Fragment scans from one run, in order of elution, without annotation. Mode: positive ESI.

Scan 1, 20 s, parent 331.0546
Ion m/z	int %
56.9653	12.8
125.1075	4.0
128.0019	2.0
142.0178	2.2
144.0333	2.3
146.0124	2.6
155.0493	2.1
164.0231	3.8
172.0285	2.4
181.0652	5.5
197.0602	1.8
199.0388	1.7
199.0757	8.0
200.0231	2.0
201.0549	2.7
207.0450	1.7
213.0551	2.2
217.0864	3.0
225.0549	28.5
231.0659	2.8
243.0653	18.9
245.0446	1.8
251.0342	2.8
261.0761	3.5
269.0446	13.8
287.0551	37.9
305.0663	8.9
331.0536	100.0

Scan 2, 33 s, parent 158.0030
Ion m/z	int %
78.9972	24.0
97.0077	46.6
106.9920	100.0
108.9277	1.4
120.0242	1.9
125.0025	92.4
129.9793	2.1
130.0077	2.9
158.0033	1.8

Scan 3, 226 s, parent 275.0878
Ion m/z	int %
144.0441	7.5
145.0858	7.0
185.0709	44.5
275.0887	100.0

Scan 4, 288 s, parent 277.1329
Ion m/z	int %
95.0858	9.6
109.1012	11.9
277.1342	100.0

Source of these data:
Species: Homo sapiens
Mass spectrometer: Q Exactive
Clinical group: osteoarthritis
Material: plasma
Data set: 05122022 Osteoarthritis plasma
Repository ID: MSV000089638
